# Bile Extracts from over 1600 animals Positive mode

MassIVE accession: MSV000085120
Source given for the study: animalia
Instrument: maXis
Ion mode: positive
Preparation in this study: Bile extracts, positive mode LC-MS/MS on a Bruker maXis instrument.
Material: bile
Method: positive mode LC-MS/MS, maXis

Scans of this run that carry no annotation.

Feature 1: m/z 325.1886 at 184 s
m/z	интенсивность
124.0792	12
129.0735	31
136.0778	48
137.0805	7
143.0866	40
164.0729	100
165.0721	16
167.0866	81
168.0909	14
182.0833	9
195.0720	8
236.1456	19
264.1326	11
325.1859	15

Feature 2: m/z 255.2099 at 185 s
m/z	интенсивность
106.0397	57
114.0962	75
120.0885	88
133.1082	81
145.1004	100
147.1247	58
159.1125	73
161.1324	58
189.0907	67
195.0785	57
199.9859	89
209.1306	60
224.1560	90
226.1638	61

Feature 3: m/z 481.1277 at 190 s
m/z	интенсивность
137.0623	30
164.0736	21
165.0810	32
166.0882	22
206.0825	33
207.0906	53
208.0927	13
271.2079	12
283.0947	100
284.0997	20
325.1074	9
342.1331	62
343.1404	11
363.0535	23

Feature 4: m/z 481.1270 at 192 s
m/z	интенсивность
123.0465	15
135.0445	13
137.0603	16
152.0710	25
164.0703	28
165.0757	27
166.0892	22
206.0808	43
207.0892	39
283.0944	100
284.0889	13
342.1312	64
343.1339	13
363.0545	24

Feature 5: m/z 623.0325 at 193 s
m/z	интенсивность
289.9417	9
331.9532	13
351.9609	10
393.9707	25
413.9758	17
415.9720	14
455.9863	22
457.9827	7
475.9941	26
477.9893	46
540.0049	100
541.0051	12
558.0175	38
623.0321	96

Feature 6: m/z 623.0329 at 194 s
m/z	интенсивность
289.9439	8
331.9534	12
351.9590	9
393.9706	24
413.9766	14
415.9721	13
455.9874	20
457.9836	6
475.9924	22
477.9878	39
540.0059	100
541.0101	12
558.0175	35
623.0315	93

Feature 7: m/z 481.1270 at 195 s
m/z	интенсивность
137.0585	18
152.0715	15
164.0732	33
165.0793	47
166.0882	24
206.0836	53
207.0890	39
208.0952	11
283.0514	12
283.0963	100
284.0969	21
300.1218	12
342.1323	84
363.0621	11

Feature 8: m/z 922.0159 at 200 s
m/z	интенсивность
105.0714	4
127.1054	4
182.0824	4
197.0821	3
314.1388	3
325.1611	4
337.2523	4
353.1508	3
353.1759	6
381.1551	4
522.0428	3
668.8129	4
789.9986	5
922.0190	100

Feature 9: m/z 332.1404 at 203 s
m/z	интенсивность
203.0643	7
204.0708	5
205.0813	5
219.0921	5
231.0571	23
232.0645	4
245.1108	24
246.1140	5
249.0622	11
255.0659	12
263.0754	5
288.1493	19
314.1339	21
332.1389	100

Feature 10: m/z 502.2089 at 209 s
m/z	интенсивность
129.0692	6
143.0869	29
147.0819	7
154.0885	7
159.0888	6
161.0960	11
194.0511	6
197.0905	6
214.1192	31
223.1447	6
232.1325	100
233.1370	15
326.1739	31
327.1836	6

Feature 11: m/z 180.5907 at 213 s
m/z	интенсивность
109.0250	17
128.0469	32
133.0331	21
135.0526	38
136.0575	35
137.0478	36
142.0688	18
148.0588	35
156.0703	21
163.0352	32
163.0673	100
163.1319	16
170.0248	16
175.0728	33

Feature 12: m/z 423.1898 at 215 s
m/z	интенсивность
129.0756	17
141.0695	12
143.0900	15
167.0871	16
207.1154	13
210.1320	21
219.1149	100
220.1179	21
255.1748	18
262.1220	17
262.1663	19
290.1498	19
292.1660	23
345.2049	27

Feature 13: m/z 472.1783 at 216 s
m/z	интенсивность
121.0656	26
135.0865	25
147.0822	78
159.1191	22
171.0825	48
185.0975	44
187.1138	45
189.1057	23
223.1146	51
237.1296	100
239.1409	33
277.1598	39
279.1727	57
325.1779	25

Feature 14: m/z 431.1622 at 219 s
m/z	интенсивность
129.0751	6
157.0674	63
158.0703	9
167.0881	100
168.0907	15
186.0955	10
193.1029	27
200.1090	11
217.1043	7
228.1037	10
292.1702	7
306.1450	79
307.1478	13
431.1606	9

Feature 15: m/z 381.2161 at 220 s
m/z	интенсивность
117.0724	12
129.0717	39
143.0877	59
167.0869	44
186.1309	12
202.1251	18
207.1173	10
214.1219	100
264.1730	37
283.2411	12
292.1677	64
293.1735	11
353.2194	17
381.2141	59

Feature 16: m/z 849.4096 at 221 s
m/z	интенсивность
214.1240	7
264.1729	4
292.1688	13
353.2186	9
363.2043	100
364.2082	25
381.2150	93
382.2194	25
425.2048	6

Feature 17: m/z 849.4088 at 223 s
m/z	интенсивность
236.0640	7
292.1689	19
337.2470	10
353.2272	10
363.2037	83
364.2115	20
365.2156	8
381.2164	100
382.2200	13
462.2687	45
463.2647	13
498.2809	12
502.3081	9
520.2946	11

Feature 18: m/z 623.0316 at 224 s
m/z	интенсивность
289.9420	6
331.9525	11
351.9607	9
393.9699	21
413.9775	13
415.9725	14
455.9870	19
457.9796	5
475.9930	21
477.9882	36
540.0060	93
541.0104	11
558.0164	33
623.0320	100

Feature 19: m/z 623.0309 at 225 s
m/z	интенсивность
289.9425	7
331.9530	13
351.9590	9
353.9564	6
393.9692	24
413.9766	16
415.9733	15
455.9866	21
475.9942	25
477.9893	40
540.0059	99
541.0083	13
558.0179	36
623.0313	100

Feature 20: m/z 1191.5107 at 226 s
m/z	интенсивность
462.2657	100
463.2682	31
464.2681	12
480.2757	79
481.2812	22
498.2863	96
499.2909	30
516.2969	44
517.3015	11
1013.5844	17
1014.5931	10
1031.6001	45
1032.5986	29
1033.5978	12

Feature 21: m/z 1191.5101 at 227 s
m/z	интенсивность
462.2651	100
463.2661	30
464.2677	11
480.2762	79
481.2798	23
498.2862	88
499.2891	27
500.2870	8
516.2967	37
517.3005	9
1013.5814	11
1031.5992	36
1032.6041	20
1033.6049	9

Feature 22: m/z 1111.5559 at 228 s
m/z	интенсивность
337.2510	9
462.2661	100
463.2703	32
464.2683	11
478.2578	7
480.2755	67
481.2790	20
482.2737	6
496.2582	7
498.2858	55
499.2771	13
516.2978	20
517.2980	10
520.3070	7

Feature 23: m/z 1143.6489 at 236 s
m/z	интенсивность
462.2668	73
480.2785	33
498.2896	27
518.2928	30
522.3206	44
536.2999	61
537.3019	24
538.3220	22
540.3374	22
554.3147	94
555.3215	31
556.3139	21
572.3254	100
573.3279	28

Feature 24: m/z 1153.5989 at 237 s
m/z	интенсивность
462.2661	93
463.2715	29
480.2758	49
481.2809	14
498.2885	32
502.2953	14
504.3087	21
520.3052	15
522.3239	100
523.3271	32
540.3359	49
541.3394	22
558.3448	26
572.3173	13

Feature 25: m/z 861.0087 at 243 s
m/z	интенсивность
502.2971	39
503.3012	14
520.3074	100
521.3112	33
522.3090	10
538.3176	42
539.3212	14
540.3215	5
556.3286	56
557.3310	19
558.3297	5
574.3400	35
575.3436	11

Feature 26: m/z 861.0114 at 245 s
m/z	интенсивность
253.1962	5
502.2979	40
503.3009	12
520.3079	100
521.3115	31
522.3091	10
538.3188	44
539.3218	13
540.3209	4
556.3290	56
557.3331	19
558.3317	6
574.3394	29
575.3432	10

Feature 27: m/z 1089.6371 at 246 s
m/z	интенсивность
462.2698	6
502.2994	36
503.3021	13
504.2980	5
520.3092	100
521.3109	33
522.3054	8
538.3196	42
539.3254	16
556.3278	45
557.3322	16
558.3305	4
574.3420	23
575.3459	8

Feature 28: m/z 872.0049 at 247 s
m/z	интенсивность
502.2981	27
503.3028	9
520.3076	64
521.3123	26
522.3090	8
538.3196	29
556.3309	32
557.3346	10
560.3032	9
574.3385	15
578.3145	24
596.3224	100
597.3238	35
598.3229	10

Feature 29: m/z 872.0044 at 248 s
m/z	интенсивность
502.2993	25
520.3066	66
521.3112	22
538.3191	21
539.3224	10
556.3311	29
557.3367	8
560.2969	7
574.3414	14
578.3120	21
579.3124	10
596.3228	100
597.3249	33
598.3237	10

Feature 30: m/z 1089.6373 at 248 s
m/z	интенсивность
462.2660	6
502.2996	37
503.2997	17
504.3066	5
520.3101	100
521.3130	38
522.3118	10
538.3174	47
539.3179	13
556.3304	65
557.3353	16
558.3336	5
574.3416	25
575.3419	6

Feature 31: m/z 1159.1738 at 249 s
m/z	интенсивность
502.2975	11
520.3089	44
521.3105	15
538.3207	34
539.3185	9
556.3304	66
557.3316	23
574.3411	64
575.3444	23
596.3226	100
597.3284	29
598.3307	14
1147.6813	13
1148.6752	8

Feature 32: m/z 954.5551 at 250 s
m/z	интенсивность
236.0627	4
253.1952	5
379.2316	5
381.2161	100
382.2184	26
502.3007	25
503.3022	9
520.3087	42
521.3134	13
522.3098	5
538.3241	13
556.3279	7

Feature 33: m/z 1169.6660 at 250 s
m/z	интенсивность
502.2940	12
520.3094	45
521.3132	16
538.3206	19
556.3341	27
557.3366	14
560.3018	9
574.3380	17
575.3463	10
578.3070	20
579.3131	8
596.3233	100
597.3265	36
598.3207	12

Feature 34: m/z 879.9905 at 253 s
m/z	интенсивность
502.3006	50
503.3045	17
520.2087	6
520.3081	100
521.3116	32
522.3128	11
538.3204	35
539.3198	12
556.3291	36
557.3288	6
558.2584	8
574.3400	13
596.3262	16
612.2930	9

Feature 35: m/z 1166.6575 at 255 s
m/z	интенсивность
502.2968	10
520.3087	32
521.3152	10
538.3231	28
539.3229	9
556.3316	49
557.3326	16
574.3414	55
575.3485	24
578.3125	10
591.3687	7
596.3215	100
597.3267	27
1147.6813	8

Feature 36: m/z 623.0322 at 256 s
m/z	интенсивность
289.9444	7
331.9544	12
351.9615	9
393.9704	24
413.9763	16
415.9727	13
455.9877	21
457.9843	6
475.9944	24
477.9887	41
540.0057	100
541.0080	12
558.0170	35
623.0315	95

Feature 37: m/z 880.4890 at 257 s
m/z	интенсивность
502.2965	58
503.3001	22
520.3052	100
521.3102	36
522.3112	16
538.3200	47
539.3308	15
556.3308	44
557.3328	13
558.2520	15
574.3398	19
596.3263	37
597.3248	14
618.3049	11

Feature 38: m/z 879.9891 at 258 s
m/z	интенсивность
502.2932	33
503.3027	17
520.3108	100
521.3112	46
522.3132	14
538.3163	63
539.3201	22
556.3283	76
557.2961	11
557.3307	26
574.3417	14
578.3002	9
596.3192	30
612.2968	13

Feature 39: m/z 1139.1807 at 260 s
m/z	интенсивность
518.2941	9
520.3094	56
521.3108	20
536.3044	19
538.3214	56
539.3206	16
554.3209	11
556.3289	100
557.3361	26
558.3337	12
572.3251	11
574.3413	72
575.3456	29
576.3447	9

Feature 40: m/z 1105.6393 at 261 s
m/z	интенсивность
502.2970	9
520.3091	52
521.3105	19
522.3165	6
538.3187	43
539.3228	13
540.3247	5
556.3290	88
557.3331	30
558.3275	8
574.3398	100
575.3435	33
576.3416	11

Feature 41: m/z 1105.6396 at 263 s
m/z	интенсивность
502.2990	9
520.3096	49
521.3153	16
522.3140	6
538.3188	39
539.3211	12
556.3303	78
557.3313	25
558.3320	7
574.3400	100
575.3447	35
576.3423	10

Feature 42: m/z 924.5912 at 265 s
m/z	интенсивность
126.0252	8
253.1925	9
502.3033	28
503.2952	13
520.3079	100
521.3090	41
522.3013	11
523.2983	7
538.3183	37
556.3312	17
574.3236	10
921.9210	8
922.0202	65
923.0179	14

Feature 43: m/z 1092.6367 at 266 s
m/z	интенсивность
500.2836	12
502.2970	29
518.2940	33
519.2937	12
520.3071	100
521.3127	36
522.3101	12
536.3057	30
538.3200	57
539.3206	22
556.3293	59
557.3317	19
574.3382	45
575.3448	15

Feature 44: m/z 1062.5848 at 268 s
m/z	интенсивность
500.2826	43
501.2837	15
502.2928	14
518.2919	99
519.2952	31
520.3040	48
521.3113	15
536.3038	100
537.3075	35
538.3167	47
539.3176	15
554.3130	23
556.3298	21
572.3240	21

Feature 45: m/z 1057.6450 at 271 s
m/z	интенсивность
464.2830	11
504.3141	21
505.3171	7
520.3101	6
522.3235	100
523.3273	34
524.3267	10
540.3347	35
541.3365	10
558.3453	6

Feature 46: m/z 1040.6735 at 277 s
m/z	интенсивность
504.3124	21
505.3164	9
522.3222	100
523.3257	34
524.3251	7
540.3320	30
541.3386	10
558.3447	7

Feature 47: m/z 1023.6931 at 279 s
m/z	интенсивность
412.3226	5
430.3285	4
504.3126	21
505.3170	7
522.3230	100
523.3265	32
524.3267	9
540.3347	29
541.3372	9
558.3428	5

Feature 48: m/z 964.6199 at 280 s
m/z	интенсивность
502.2965	4
504.3122	30
505.3177	10
522.3228	100
523.3267	35
524.3236	9
540.3344	21
541.3374	7
558.3477	8

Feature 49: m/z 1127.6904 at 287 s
m/z	интенсивность
504.3142	24
516.3129	28
517.3170	10
520.3067	14
522.3223	100
523.3283	33
524.3239	9
534.3251	30
535.3273	10
540.3340	32
541.3367	11
552.3358	12
558.3431	40
559.3474	14

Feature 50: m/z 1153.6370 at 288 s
m/z	интенсивность
504.3206	20
522.3233	100
523.3261	34
540.3275	25
558.3392	46
559.3500	21
580.3256	67
581.3302	20
592.3216	50
593.3317	26
596.3150	44
1081.6108	30
1082.5959	27
1153.6422	18

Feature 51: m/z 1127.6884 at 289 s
m/z	интенсивность
262.1106	12
504.3112	25
516.3115	30
517.3174	12
520.3080	10
522.3228	100
523.3273	29
524.3255	9
534.3242	33
535.3256	11
540.3340	27
552.3339	17
558.3447	38
559.3499	12

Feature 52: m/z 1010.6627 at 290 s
m/z	интенсивность
502.2971	6
504.3134	33
505.3170	10
520.3097	6
522.3228	100
523.3265	33
524.3248	10
540.3342	21
541.3387	8
558.3453	21
559.3486	8

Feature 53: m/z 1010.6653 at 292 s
m/z	интенсивность
126.0260	4
502.3011	11
504.3114	23
505.3229	7
520.3180	9
521.3150	4
522.2244	5
522.3235	100
523.3223	30
524.3245	9
540.3353	23
541.3309	5
558.3499	15
559.3442	5

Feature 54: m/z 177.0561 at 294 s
m/z	интенсивность
107.0745	5
121.0119	19
121.0333	24
122.0419	7
149.0243	100
150.0279	23

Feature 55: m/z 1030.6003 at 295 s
m/z	интенсивность
126.0236	9
264.0881	5
502.3078	5
504.3129	25
505.3205	13
506.2947	5
506.3267	6
520.3089	7
522.3243	100
523.3246	34
524.3257	13
540.3344	26
541.3378	6
558.3450	11

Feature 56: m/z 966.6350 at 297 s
m/z	интенсивность
502.2976	13
503.3001	4
504.3120	20
505.3156	7
520.3075	13
521.3104	5
522.3229	100
523.3270	32
524.3257	10
540.3340	23
541.3353	7
558.3440	26
559.3492	8

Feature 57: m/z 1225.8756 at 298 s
m/z	интенсивность
355.2618	50
356.2639	13
373.2716	100
374.2757	27
391.2841	8
799.5853	5
817.5871	18
818.5937	9

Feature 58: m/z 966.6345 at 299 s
m/z	интенсивность
413.3027	16
414.3053	6
431.3156	10
445.3674	9
502.2971	8
504.3142	22
505.3110	9
520.3064	8
522.3236	100
523.3262	32
524.3298	10
540.3352	21
541.3331	6
558.3492	17

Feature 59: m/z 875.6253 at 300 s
m/z	интенсивность
157.0877	6
253.1947	5
355.2611	28
356.2646	7
369.3139	7
373.2711	17
374.2759	4
395.2927	11
413.3026	100
414.3065	28
415.3097	5
431.3129	51
432.3170	16

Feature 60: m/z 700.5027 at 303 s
m/z	интенсивность
157.0881	8
253.1942	8
369.3128	5
395.2927	10
413.3027	100
414.3064	30
415.3100	4
431.3133	57
432.3167	18

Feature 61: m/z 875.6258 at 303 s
m/z	интенсивность
157.0880	8
253.1955	7
355.2616	20
356.2650	4
369.3140	5
373.2714	12
395.2906	10
413.3027	100
414.3068	28
415.3113	4
431.3129	54
432.3179	17

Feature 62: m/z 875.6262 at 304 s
m/z	интенсивность
157.0882	8
253.1942	6
355.2620	22
356.2661	5
369.3130	5
373.2727	15
395.2938	11
413.3029	100
414.3071	29
415.3098	5
431.3133	53
432.3170	15

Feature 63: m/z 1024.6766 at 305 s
m/z	интенсивность
236.0592	8
413.3041	9
502.2974	81
503.3011	28
504.3069	19
520.3073	100
521.3106	31
522.3209	62
523.3267	23
538.3177	45
539.3222	14
540.3304	18
556.3299	12
558.3461	14

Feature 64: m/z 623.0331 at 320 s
m/z	интенсивность
289.9426	9
331.9526	11
351.9580	8
393.9681	22
413.9761	14
415.9714	15
455.9874	18
457.9834	7
475.9937	20
477.9888	40
540.0057	100
541.0084	12
558.0187	34
623.0317	94

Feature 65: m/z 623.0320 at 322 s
m/z	интенсивность
289.9428	8
331.9550	14
351.9586	8
393.9700	23
413.9780	13
415.9716	16
455.9876	20
457.9883	6
475.9942	23
477.9883	36
540.0058	100
541.0047	12
558.0165	35
623.0320	97

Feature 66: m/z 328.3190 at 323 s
m/z	интенсивность
102.0946	2
106.0908	6
121.0717	1
152.0677	2
189.0747	1
233.0392	1
256.2670	1
284.2980	5
310.2633	3
310.3088	14
311.2747	2
311.3199	4
312.3103	2
328.3182	100

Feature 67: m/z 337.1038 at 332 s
m/z	интенсивность
131.0876	2
172.1142	4
181.0969	2
184.0586	2
215.0253	3
219.0595	2
260.1108	45
261.1112	4
278.1212	25
279.1272	9
297.1287	7
320.1575	4
335.2503	3
337.1013	100

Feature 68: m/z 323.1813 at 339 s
m/z	интенсивность
105.0588	6
147.1161	6
159.1192	7
163.0468	6
183.0558	17
185.9575	6
216.1827	7
239.0884	35
240.0892	8
251.0402	7
281.1377	100
282.1408	23
283.1089	9
323.1790	86

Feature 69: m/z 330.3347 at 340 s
m/z	интенсивность
102.0949	3
106.0898	5
149.0618	2
257.2277	1
268.3009	1
286.3081	2
287.3149	1
312.3244	14
313.3248	4
328.3185	1
330.3348	100

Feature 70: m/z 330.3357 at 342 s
m/z	интенсивность
102.0938	4
105.0388	2
106.0879	6
120.0913	1
149.0219	2
149.0621	8
257.2246	3
286.3100	3
312.2614	2
312.3235	20
313.3098	2
313.3315	2
328.3000	2
330.3352	100

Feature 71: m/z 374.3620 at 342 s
m/z	интенсивность
149.0451	5
149.0628	14
159.1202	5
187.1476	7
199.1454	8
213.1652	5
227.1809	11
245.1538	6
312.3249	96
313.3307	23
355.2567	22
356.2630	9
356.3523	9
374.3594	100

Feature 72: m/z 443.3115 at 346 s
m/z	интенсивность
441.2961	21
443.3103	100

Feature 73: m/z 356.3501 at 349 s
m/z	интенсивность
102.0943	1
106.0895	4
294.3152	1
312.3270	2
338.3401	14
339.3454	3
356.3497	100

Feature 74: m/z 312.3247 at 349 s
m/z	интенсивность
105.0356	1
109.0681	1
131.0921	1
139.1121	1
149.0555	1
153.0834	1
195.1037	1
201.1648	1
213.1124	1
268.2907	1
294.2441	1
294.3147	12
295.3170	3
312.3247	100

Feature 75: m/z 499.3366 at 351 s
m/z	интенсивность
104.1084	7
125.0023	3
184.0744	70
185.0802	7
443.3112	3
453.3332	3
496.3436	3
497.3242	13
499.3365	100

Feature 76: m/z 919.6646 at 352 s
m/z	интенсивность
184.0744	6
441.2963	5
443.3143	8
496.3401	7
497.3204	13
498.3253	7
499.3396	100
500.3409	29
501.2785	4
501.3428	7

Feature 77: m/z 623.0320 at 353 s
m/z	интенсивность
289.9430	7
331.9549	12
337.1038	7
351.9583	9
393.9701	23
413.9779	16
415.9732	14
455.9877	22
475.9914	25
477.9886	39
540.0056	100
541.0093	13
558.0190	35
623.0333	95

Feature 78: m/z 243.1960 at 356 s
m/z	интенсивность
95.0913	100
96.0925	13
105.0715	9
109.1041	45
110.1044	10
119.0871	7
121.1057	9
123.1213	14
133.1029	16
147.1192	10
165.1592	12
166.1692	6
189.1618	6
207.1670	6

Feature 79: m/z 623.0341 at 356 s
m/z	интенсивность
125.9950	6
291.9375	6
331.9541	11
351.9595	8
393.9706	21
413.9764	17
415.9729	15
455.9913	21
475.9946	24
477.9873	40
540.0060	100
541.0036	11
558.0164	33
623.0345	97

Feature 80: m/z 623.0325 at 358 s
m/z	интенсивность
289.9445	7
331.9541	12
351.9568	9
393.9699	18
413.9754	15
415.9700	10
455.9869	19
457.9825	6
475.9940	19
477.9893	36
540.0057	98
541.0080	12
558.0157	28
623.0324	100

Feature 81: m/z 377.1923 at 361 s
m/z	интенсивность
293.0513	6
293.0992	44
294.1018	6
335.1455	100
336.1326	12
336.1593	15
337.1572	8
375.2163	12
377.1902	90

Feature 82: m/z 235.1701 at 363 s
m/z	интенсивность
123.0426	10
163.0740	5
167.0911	6
179.1092	100
180.1117	19
219.1362	7
235.1680	78

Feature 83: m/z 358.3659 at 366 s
m/z	интенсивность
102.0902	1
106.0910	7
296.3228	1
299.1628	1
314.3369	1
340.3556	13
341.3570	3
356.3532	3
358.3651	100

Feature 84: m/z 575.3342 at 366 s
m/z	интенсивность
126.0253	13
128.0262	4
159.1141	6
213.1645	6
227.1793	5
236.0575	7
253.1960	20
299.1592	100
300.1591	18
321.2575	6
377.2739	9
502.2911	14
520.3053	13
521.3066	7

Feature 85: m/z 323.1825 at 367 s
m/z	интенсивность
137.0980	9
207.0602	12
235.1632	42
236.1742	12
237.1454	18
244.1088	9
263.1618	100
264.1643	15
265.1423	11
265.1663	9
281.1393	24
281.1740	33
283.1227	9
321.1884	9

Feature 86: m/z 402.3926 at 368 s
m/z	интенсивность
102.0944	8
163.0772	3
187.1484	6
296.3247	5
340.3557	82
341.3580	17
342.3628	6
384.3734	8
400.3836	4
402.3916	100

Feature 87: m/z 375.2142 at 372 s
m/z	интенсивность
137.0370	5
186.1400	5
213.1490	4
239.1842	9
265.2466	5
333.1271	14
333.1678	44
334.1705	8
335.1537	6
355.2232	6
355.2585	13
356.2529	5
357.2686	5
375.2167	100

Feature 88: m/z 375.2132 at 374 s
m/z	интенсивность
333.1648	56
334.1699	10
375.2120	100

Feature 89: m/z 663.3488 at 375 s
m/z	интенсивность
243.1007	5
319.2217	10
321.2028	54
322.2059	15
323.1928	4
365.1327	100
366.1369	20
367.1364	5
375.2239	7

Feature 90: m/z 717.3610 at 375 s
m/z	интенсивность
333.1669	7
365.1341	45
366.1378	10
375.2119	100
376.2169	21

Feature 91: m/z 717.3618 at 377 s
m/z	интенсивность
333.1654	5
335.1266	4
365.1342	60
366.1374	13
375.2124	100
376.2169	24
377.2258	9
